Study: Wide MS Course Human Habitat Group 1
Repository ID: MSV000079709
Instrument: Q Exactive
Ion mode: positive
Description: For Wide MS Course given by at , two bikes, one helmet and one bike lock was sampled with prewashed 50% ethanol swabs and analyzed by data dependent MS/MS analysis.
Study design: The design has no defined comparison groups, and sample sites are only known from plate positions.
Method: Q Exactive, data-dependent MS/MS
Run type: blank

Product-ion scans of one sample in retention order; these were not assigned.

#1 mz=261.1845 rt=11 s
- very strong: 261.1845
- strong: 149.0251
- medium: 182.0289 205.1241 206.1272 216.8821 249.9584
- weak: 84.0550 122.9597

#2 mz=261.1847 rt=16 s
- very strong: 261.1848
- strong: 149.0234
- medium: 109.1033 205.1246

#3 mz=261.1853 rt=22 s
- very strong: 261.1843
- strong: 149.0233
- medium: 116.0541 205.1239
- weak: 118.9729 208.1306

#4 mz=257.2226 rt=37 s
- very strong: 140.1452 257.2223
- medium: 141.1480 144.1033 197.8926 200.9199 215.9036 217.9625 234.9547 253.8846
- weak: 81.0714 85.1024 125.0971

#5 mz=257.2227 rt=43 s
- very strong: 140.1434 257.2219
- medium: 84.9610 141.1480 144.1032 228.9163 253.8854
- weak: 173.8186 194.9447 200.9234 215.9022 217.9615 218.9309 234.9537

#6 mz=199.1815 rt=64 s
- very strong: 128.9508 146.9614
- strong: 100.0760 135.9454 140.0469 153.9558 158.9635 169.0520 176.9839 194.9434 199.1809
- medium: 81.0710 83.0870 84.9607 88.9698 93.0711 95.0505 107.9518 114.9725 123.0454 125.0040 125.9619 141.0558 155.0721 155.9767 177.9589 181.0881 194.9268

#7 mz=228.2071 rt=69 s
- very strong: 200.9185 218.9295
- medium: 81.0712 84.9610 95.0868 109.1025 163.9422 183.1018 183.1516 190.9354 196.8173 201.9223 206.9326 217.2344

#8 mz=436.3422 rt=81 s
- very strong: 149.0233
- medium: 150.0288 167.0361

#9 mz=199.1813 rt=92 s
- very strong: 128.9508 146.9613
- strong: 100.0762 135.9471 140.0467 158.9613 199.1806
- medium: 83.0868 88.9699 95.0506 97.0660 106.9933 107.9519 123.0456 125.0041 125.9626 153.9560 155.0728 155.9772 158.0048 169.0518 176.9837 177.9589 181.0881 194.9432
- weak: 93.0706 114.9729 135.0824

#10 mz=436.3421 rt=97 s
- very strong: 149.0233
- medium: 150.0286 167.0360

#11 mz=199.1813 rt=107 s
- very strong: 128.9509 146.9613
- strong: 100.0760 135.9453 140.0468 158.9612 199.1806
- medium: 83.0864 88.9698 95.0507 95.0869 106.9930 107.9521 125.0026 125.9627 153.9560 155.0720 155.9765 156.1401 158.0049 169.0521 176.9847 177.9585 181.0880 194.9466
- weak: 84.9609 114.0559 131.9753

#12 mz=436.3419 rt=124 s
- very strong: 149.0233
- medium: 150.0283 167.0361

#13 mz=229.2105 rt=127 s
- very strong: 192.9136 200.9212
- strong: 84.9608 148.0882 183.1510 210.9230 218.9308
- medium: 84.0416 109.0661 124.0878 159.8718 164.9863 184.1541 211.8011

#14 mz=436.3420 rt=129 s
- very strong: 149.0233
- medium: 150.0279 167.0362

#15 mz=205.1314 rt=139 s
- very strong: 178.1201 205.1315
- strong: 147.0823
- medium: 84.9609 105.0349 107.0613 124.0881 148.0888 149.0973 163.9407 165.1158
- weak: 107.0865 113.9650 116.0542 123.0819 128.9534 149.0239

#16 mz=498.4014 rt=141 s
- very strong: 453.3445
- strong: 322.2547 435.3328 454.3527
- medium: 94.0919 114.0928 156.9667 209.1677 226.1935 436.3397

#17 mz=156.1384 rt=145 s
- very strong: 125.0026
- strong: 97.0079 106.9922
- medium: 78.9976 97.0652 115.9642
- weak: 83.0868 93.0711 111.0820 126.9570 139.0773

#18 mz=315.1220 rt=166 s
- very strong: 149.0596
- medium: 105.0350 150.0630

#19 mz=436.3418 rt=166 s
- very strong: 149.0233
- medium: 150.0289 167.0360

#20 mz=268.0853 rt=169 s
- very strong: 245.0694
- strong: 227.0589 263.0800
- medium: 105.0349 245.0464 246.0766
- weak: 125.0613 171.0345

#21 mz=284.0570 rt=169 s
- very strong: 261.0415
- medium: 245.0733 262.0499
- weak: 187.0075 225.0247

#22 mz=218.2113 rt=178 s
- very strong: 218.2148
- strong: 172.9527
- medium: 105.0350 154.9429 194.9439
- weak: 88.9572 100.0328 147.8616 175.0013 177.0924 180.9329 190.9657 195.9453 200.2037 203.1456 215.0270

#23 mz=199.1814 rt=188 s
- very strong: 128.9508 146.9614
- strong: 100.0760 135.9471 140.0469 153.9561 158.9613 199.1808
- medium: 81.0712 88.9698 95.0505 95.0870 99.0454 109.1025 111.0815 114.9728 121.1023 125.0026 125.9626 131.9752 155.0719 155.9759 169.0506 176.9714 177.9579 181.0876 184.0365 194.9459

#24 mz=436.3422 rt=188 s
- very strong: 149.0253
- medium: 150.0286 167.0342

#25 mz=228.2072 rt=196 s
- very strong: 84.9609 109.1020 148.0883 163.9421 181.9524 183.1512 212.1660
- strong: 89.0808 95.0864 123.0817 124.0880 128.9517 138.1017 147.1596 159.0097 167.0716 187.0049

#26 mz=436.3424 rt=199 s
- very strong: 149.0233
- medium: 150.0286 167.0359

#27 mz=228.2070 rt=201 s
- very strong: 84.9608 148.0884 163.9416 181.9530 189.1151
- strong: 81.0713 109.1026 126.0345 150.0732 162.0093 183.1515 187.0044 206.9400

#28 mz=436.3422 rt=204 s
- very strong: 149.0253
- medium: 150.0279 167.0358

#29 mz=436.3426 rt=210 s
- very strong: 149.0233
- medium: 150.0282 167.0361

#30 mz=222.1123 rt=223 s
- very strong: 149.0233 155.9746 200.9754 222.1159
- strong: 113.9638 119.0495 141.9603 156.9823 159.9694 177.9563 178.1252
- medium: 91.0556 93.0712 107.0867 131.9753 132.9594 135.0452 137.9659 159.1182 159.9474 163.0409 163.0756 165.0567 174.9952 176.9835 182.9633 199.9989 205.1249

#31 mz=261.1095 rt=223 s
- very strong: 261.1087
- medium: 90.9780 149.0245 175.0297 237.9109
- weak: 84.9611 107.0865 138.9181 203.0759

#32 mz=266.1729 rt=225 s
- very strong: 266.1724
- medium: 95.0862 191.1100 209.1190 220.9083 227.0607 245.0725 249.1508 263.0836
- weak: 109.0658

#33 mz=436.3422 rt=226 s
- very strong: 149.0234
- medium: 150.0284 167.0362
- weak: 96.1194

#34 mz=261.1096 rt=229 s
- very strong: 90.9774 149.0253 214.2202
- medium: 84.9094 84.9607 99.0453 121.8545 131.0873 158.1545 161.0967 202.2088 215.1099 237.9109

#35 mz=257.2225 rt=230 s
- very strong: 142.1226
- strong: 159.1514
- medium: 141.1387 143.1281

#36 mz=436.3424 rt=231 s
- very strong: 149.0233
- medium: 150.0279 167.0362

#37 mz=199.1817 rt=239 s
- very strong: 128.9509 146.9613
- strong: 100.0771 135.9456 140.0486 158.1537 158.9635 199.1802
- medium: 81.0712 83.0867 88.9698 90.9488 95.0503 95.0865 107.0868 107.9514 123.1179 125.0042 125.9623 131.9758 140.1451 153.9580 155.9759 159.1587 163.1493 176.9744 181.0880
- weak: 121.1021

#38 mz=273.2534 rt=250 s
- very strong: 228.1955 232.9315
- strong: 95.0865 175.1501 193.1611 250.9411
- medium: 84.9607 109.0946 109.1023 151.1497 204.9350 211.1713 256.2638 270.7256

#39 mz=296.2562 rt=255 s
- very strong: 296.2558
- strong: 232.9276 256.1903
- medium: 182.1201 204.9361 238.1839 250.9386
- weak: 81.0711 84.9608 107.0503 119.0869 124.8911 133.0665 136.1135 137.0973 165.0923 195.1407 214.9209 260.0826 280.1934

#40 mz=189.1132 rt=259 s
- very strong: 107.0619 148.0889 167.9793 189.1160
- strong: 105.9634 116.9664 139.9821
- medium: 145.1029 149.0254 149.9543 165.9839 166.9827 167.9647
- weak: 81.0714 95.1030 131.0870 133.1023 144.9633

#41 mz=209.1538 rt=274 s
- very strong: 149.0597 209.1568
- strong: 84.9603 105.0340 150.0659 168.0768
- medium: 81.0712 85.0660 86.0614 93.0712 95.0506 95.0872 99.0453 102.9716 105.0713 107.0870 109.1026 121.1028 133.1027 135.0817 135.1181 145.0303 151.0408 151.1130 153.0927 177.0568 192.1045 193.1243

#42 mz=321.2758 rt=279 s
- very strong: 209.1508 321.2757
- medium: 210.1552
- weak: 163.1129 305.2141

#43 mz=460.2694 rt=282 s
- very strong: 119.0857
- medium: 120.0905 135.0804 415.2111
- weak: 107.0860

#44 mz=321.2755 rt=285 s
- very strong: 209.1508 321.2753
- medium: 210.1570 236.1794
- weak: 81.0710 109.1025 237.1814 287.2043

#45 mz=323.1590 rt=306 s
- very strong: 209.1172 237.1118 323.1588
- medium: 153.0564 269.1385 293.1790 305.2168 307.2311
- weak: 95.0866 191.1087 237.0899

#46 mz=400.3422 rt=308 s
- very strong: 172.1331 284.2581 400.3422
- medium: 173.1368 208.1364 285.2611 296.3005 297.3024
- weak: 116.0719

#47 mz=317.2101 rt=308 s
- very strong: 317.2098
- medium: 158.1558 271.2103 276.1638 299.2050
- weak: 81.0709 93.0710 95.0867 107.0866 109.1026 121.1028 123.1179 133.1032 142.9135 149.0611 149.0974 150.0648 163.1136 175.1139 188.1171 189.1290 227.1840 259.1721 270.2823 271.1747 273.1885 273.2237 301.1859

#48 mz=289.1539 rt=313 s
- very strong: 249.1845
- strong: 124.0886 166.0977 289.1581
- medium: 81.0710 83.0867 89.0610 90.9781 95.0870 107.0866 109.1026 121.1024 127.0764 133.1025 135.1183 145.1032 147.1184 159.1182 175.1140 193.1243 201.1654 243.2140 253.1981 271.2094 273.2250
- weak: 83.0504 93.0711 173.1343

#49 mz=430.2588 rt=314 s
- very strong: 133.0648
- medium: 134.0699 251.1274

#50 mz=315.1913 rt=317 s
- very strong: 149.0597
- strong: 315.1905
- medium: 105.0338 150.0630
- weak: 269.1938 271.2087

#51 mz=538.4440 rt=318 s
- very strong: 538.4429
- medium: 127.0744 153.0884 193.1196 267.1930 305.2448 314.1932 377.3454 417.3792 426.3268 491.4415
- weak: 140.0697 239.2001 242.2876 247.0908 265.2160 296.1886 306.2531 351.3269 379.3228 418.3787 427.2791 427.3307 492.4518 505.6657
